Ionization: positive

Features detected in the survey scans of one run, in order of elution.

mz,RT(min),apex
223.986,15.09,5.9e1
511.501,15.09,3.1e1
605.575,15.09,2.7e1
593.561,15.09,2.6e1
645.597,15.09,2.4e1
609.602,15.09,2.3e1
114.013,15.09,2.2e1
612.636,15.09,1.3e1
653.677,15.09,1.1e1
701.670,15.09,1.1e1
509.489,15.09,2.8e1
553.535,15.09,2.6e1
497.477,15.09,2.1e1
631.582,15.09,2.0e1
591.562,15.09,1.9e1
677.670,15.09,1.9e1
482.467,15.10,4.9e1
146.980,15.10,2.7e1
678.688,15.10,2.3e1
137.962,15.10,1.9e1
528.538,15.10,1.7e1
144.980,15.11,5.5e1
576.538,15.11,5.1e1
578.547,15.11,4.8e1
622.623,15.11,4.4e1
650.642,15.11,3.3e1
607.584,15.11,3.3e1
138.978,15.11,3.2e1
688.662,15.11,2.8e1
100.954,15.11,2.3e1
615.577,15.11,1.3e1
143.068,15.12,2.6e1
569.575,15.12,2.4e1
100.958,15.12,2.0e1
103.953,15.12,1.3e1
186.977,15.13,5.4e1
618.581,15.13,4.9e1
494.466,15.13,4.7e1
632.594,15.13,4.1e1
539.517,15.13,3.2e1
619.597,15.13,3.1e1
245.876,15.13,3.0e1
313.900,15.13,1.8e1
493.441,15.13,1.5e1
452.419,15.13,1.4e1
710.658,15.13,1.2e1
564.547,15.14,5.6e1
604.569,15.14,4.2e1
704.689,15.14,2.4e1
623.609,15.14,2.1e1
718.691,15.14,1.7e1
494.461,15.14,5.6e1
620.593,15.14,5.3e1
466.424,15.14,2.6e1
519.467,15.14,1.9e1
625.627,15.14,1.6e1
286.895,15.14,1.5e1
691.458,15.14,1.1e1
243.884,15.15,6.2e1
648.630,15.15,4.5e1
554.424,15.15,3.6e1
110.016,15.15,3.0e1
675.638,15.15,2.0e1
178.989,15.15,1.6e1
105.950,15.15,8.1e0
506.461,15.16,5.6e1
145.954,15.16,5.4e1
554.552,15.16,4.8e1
115.964,15.16,4.8e1
575.520,15.16,2.7e1
642.586,15.16,2.3e1
512.506,15.17,5.8e1
628.561,15.17,3.4e1
497.459,15.17,2.6e1
690.665,15.17,2.5e1
516.348,15.17,1.8e1
570.596,15.17,1.5e1
113.512,15.17,1.4e1
102.506,15.17,1.0e1
616.575,15.18,3.8e1
625.640,15.18,2.1e1
715.164,15.18,1.4e1
207.020,15.18,1.3e1
338.330,15.18,1.0e1
592.572,15.19,6.8e1
594.588,15.19,5.9e1
630.589,15.19,3.9e1
674.655,15.19,3.0e1
492.455,15.19,2.7e1
514.525,15.19,1.8e1
109.516,15.19,1.0e1
223.983,15.20,5.4e1
608.602,15.20,5.3e1
632.600,15.20,5.1e1
468.450,15.20,3.0e1
504.457,15.20,2.7e1
692.679,15.20,2.5e1
611.623,15.20,2.3e1
456.450,15.20,2.2e1
124.965,15.20,1.6e1
534.493,15.20,5.5e1
101.506,15.20,4.0e1
525.504,15.20,3.6e1
567.560,15.20,2.9e1
553.544,15.20,2.9e1
647.619,15.20,2.3e1
117.958,15.20,2.2e1
633.592,15.20,2.2e1
560.500,15.21,6.2e1
648.640,15.21,3.7e1
623.610,15.21,3.3e1
674.640,15.21,3.3e1
621.601,15.21,3.2e1
696.648,15.21,1.6e1
663.447,15.21,1.1e1
369.295,15.22,5.1e1
554.540,15.22,4.7e1
518.465,15.22,3.8e1
521.482,15.22,3.4e1
245.877,15.22,3.0e1
114.014,15.22,2.3e1
542.556,15.22,2.2e1
573.503,15.22,2.1e1
101.960,15.22,1.5e1
558.500,15.23,3.5e1
480.449,15.23,3.3e1
138.977,15.23,3.3e1
453.778,15.23,2.3e1
105.952,15.23,1.4e1
490.425,15.23,1.3e1
496.475,15.24,6.4e1
596.599,15.24,4.6e1
650.655,15.24,4.0e1
470.467,15.24,3.5e1
678.680,15.24,2.5e1
673.646,15.24,1.8e1
506.468,15.25,4.9e1
637.631,15.25,3.4e1
535.490,15.25,2.9e1
513.507,15.25,2.7e1
505.446,15.25,1.6e1
534.499,15.25,6.6e1
144.981,15.25,6.0e1
618.585,15.25,6.0e1
577.544,15.25,3.4e1
579.556,15.25,3.3e1
509.482,15.25,3.2e1
456.438,15.25,1.7e1
103.957,15.25,1.7e1
113.959,15.25,1.3e1
606.588,15.26,6.4e1
624.633,15.26,4.8e1
101.007,15.26,3.5e1
670.615,15.26,2.8e1
661.625,15.26,2.3e1
530.452,15.26,2.2e1
671.606,15.26,1.7e1
454.426,15.26,1.6e1
183.963,15.26,1.4e1
477.401,15.26,9.1e0
608.592,15.27,6.0e1
620.593,15.27,5.9e1
676.656,15.27,3.8e1
656.595,15.27,3.2e1
690.674,15.27,2.7e1
100.956,15.27,2.7e1
604.575,15.28,6.5e1
636.629,15.28,5.8e1
484.479,15.28,4.3e1
525.516,15.28,3.2e1
674.633,15.28,3.0e1
701.664,15.28,1.7e1
493.438,15.28,1.2e1
594.586,15.29,6.7e1
588.539,15.29,6.1e1
638.647,15.29,5.8e1
535.502,15.29,3.4e1
453.771,15.29,3.2e1
143.065,15.29,3.0e1
504.441,15.29,2.2e1
571.481,15.30,1.8e1
399.296,15.30,1.5e1
526.525,15.31,6.1e1
622.613,15.31,5.8e1
632.600,15.31,5.7e1
494.461,15.31,5.4e1
142.990,15.31,4.7e1
523.504,15.31,3.4e1
600.542,15.31,3.2e1
661.644,15.31,2.2e1
185.978,15.31,1.2e1
443.326,15.31,1.1e1
498.493,15.31,4.7e1
484.472,15.31,3.7e1
595.590,15.31,3.1e1
528.528,15.31,3.0e1
651.639,15.31,2.4e1
450.382,15.31,1.8e1
682.619,15.31,1.7e1
156.991,15.31,1.4e1
515.518,15.31,1.4e1
608.602,15.32,6.6e1
145.954,15.32,5.3e1
482.462,15.32,4.7e1
646.615,15.32,4.6e1
575.531,15.32,3.9e1
165.989,15.32,3.8e1
675.654,15.32,2.4e1
655.585,15.32,1.7e1
732.710,15.32,1.6e1
697.654,15.32,1.5e1
113.513,15.32,1.3e1
138.973,15.33,3.6e1
286.897,15.33,1.4e1
111.682,15.33,9.3e0
565.538,15.34,4.1e1
553.541,15.34,4.1e1
544.482,15.34,3.1e1
617.572,15.34,3.0e1
666.668,15.34,2.6e1
659.616,15.34,1.7e1
436.379,15.34,1.5e1
105.956,15.34,1.1e1
537.513,15.35,4.4e1
525.511,15.35,3.5e1
100.955,15.35,1.9e1
613.520,15.35,1.1e1
512.508,15.36,6.1e1
539.523,15.36,3.7e1
686.639,15.36,3.4e1
547.490,15.36,2.9e1
521.471,15.36,2.9e1
102.505,15.36,1.8e1
444.448,15.36,1.0e1
610.614,15.36,5.1e1
630.587,15.36,5.0e1
658.615,15.36,4.1e1
688.664,15.36,3.3e1
533.490,15.36,2.5e1
472.479,15.36,1.7e1
493.465,15.36,1.4e1
582.583,15.37,5.7e1
427.298,15.37,5.5e1
602.550,15.37,5.3e1
456.446,15.37,2.4e1
559.376,15.37,1.8e1
573.494,15.37,1.8e1
526.521,15.38,6.5e1
144.983,15.38,5.9e1
186.979,15.38,5.8e1
588.547,15.38,5.4e1
624.622,15.38,5.0e1
589.538,15.38,3.8e1
556.555,15.38,3.5e1
628.568,15.38,3.4e1
543.444,15.38,1.2e1
476.407,15.38,1.1e1
101.506,15.39,3.6e1
492.444,15.39,3.5e1
511.499,15.39,3.5e1
637.617,15.39,3.2e1
569.572,15.39,3.0e1
454.427,15.39,2.4e1
645.611,15.39,2.4e1
124.961,15.39,1.1e1
184.881,15.39,9.3e0
532.474,15.40,5.5e1
506.461,15.40,5.3e1
632.607,15.40,5.2e1
504.451,15.40,2.5e1
325.271,15.40,2.5e1
530.473,15.40,2.4e1
585.506,15.40,1.6e1
534.501,15.41,6.8e1
520.481,15.41,6.0e1
622.605,15.41,5.8e1
115.965,15.41,4.7e1
581.568,15.41,4.4e1
730.689,15.41,2.1e1
167.986,15.41,1.4e1
648.638,15.42,5.2e1
466.421,15.42,2.7e1
583.587,15.42,2.6e1
655.575,15.42,1.9e1
117.960,15.42,1.9e1
543.557,15.42,1.3e1
735.712,15.42,9.1e0
157.081,15.42,6.2e1
518.469,15.42,4.2e1
535.488,15.42,2.9e1
226.952,15.42,2.2e1
575.519,15.43,3.5e1
143.067,15.43,3.2e1
555.557,15.43,2.9e1
114.012,15.43,2.7e1
673.638,15.43,2.1e1
596.590,15.44,6.7e1
582.590,15.44,6.1e1
144.979,15.44,5.9e1
186.975,15.44,4.6e1
633.599,15.44,4.1e1
649.627,15.44,2.6e1
624.519,15.44,1.8e1
711.660,15.44,9.1e0
560.502,15.45,6.6e1
630.582,15.45,5.5e1
498.489,15.45,4.9e1
609.598,15.45,4.4e1
521.480,15.45,3.0e1
472.474,15.45,1.7e1
241.885,15.45,1.2e1
523.504,15.46,3.6e1
544.468,15.46,2.8e1
663.459,15.46,1.2e1
586.531,15.47,4.2e1
656.594,15.47,3.1e1
684.635,15.47,2.7e1
570.580,15.47,2.7e1
113.509,15.47,1.4e1
117.956,15.47,1.3e1
494.467,15.47,5.6e1
650.648,15.47,5.6e1
506.472,15.47,5.0e1
609.610,15.47,4.2e1
492.452,15.47,3.7e1
595.592,15.47,3.5e1
518.460,15.47,3.2e1
468.450,15.47,2.6e1
698.630,15.47,2.5e1
598.640,15.47,2.0e1
182.959,15.48,6.1e1
512.515,15.48,5.7e1
652.647,15.48,5.1e1
553.546,15.48,4.9e1
678.672,15.48,3.9e1
672.628,15.48,3.6e1
589.548,15.48,3.4e1
631.591,15.48,2.9e1
453.776,15.48,2.6e1
760.739,15.48,8.1e0
648.629,15.49,5.9e1
593.573,15.49,4.2e1
635.624,15.49,3.8e1
454.440,15.49,2.0e1
101.962,15.49,1.8e1
559.361,15.49,1.2e1
697.623,15.49,1.2e1
125.967,15.49,1.2e1
145.955,15.50,5.7e1
630.596,15.50,4.7e1
557.478,15.50,1.3e1
628.584,15.51,3.4e1
541.532,15.51,3.0e1
542.550,15.51,2.6e1
103.955,15.51,2.2e1
113.961,15.51,1.3e1
551.532,15.52,5.0e1
499.499,15.52,2.7e1
696.640,15.52,2.2e1
507.451,15.52,1.9e1
705.704,15.52,1.8e1
529.532,15.52,1.6e1
482.461,15.53,4.9e1
186.978,15.53,4.7e1
621.602,15.53,4.2e1
642.577,15.53,4.2e1
544.485,15.53,3.3e1
654.589,15.53,2.2e1
551.521,15.53,4.9e1
603.548,15.53,4.9e1
589.547,15.53,3.8e1
575.531,15.53,3.3e1
672.620,15.53,3.3e1
597.606,15.53,3.2e1
533.477,15.53,2.6e1
490.435,15.53,1.7e1
493.438,15.53,1.5e1
662.649,15.54,5.4e1
145.952,15.54,5.1e1
629.582,15.54,3.2e1
661.640,15.54,2.8e1
675.659,15.54,2.4e1
685.643,15.54,1.7e1
117.959,15.54,1.6e1
560.517,15.55,5.5e1
509.483,15.55,3.6e1
559.485,15.55,2.4e1
471.322,15.55,2.3e1
671.612,15.55,2.3e1
113.516,15.55,8.1e0
582.572,15.56,6.6e1
549.500,15.56,4.1e1
492.444,15.56,4.1e1
569.580,15.56,2.9e1
653.664,15.56,2.5e1
138.976,15.56,2.0e1
537.513,15.57,5.5e1
600.532,15.57,4.8e1
686.649,15.57,3.7e1
146.982,15.57,3.5e1
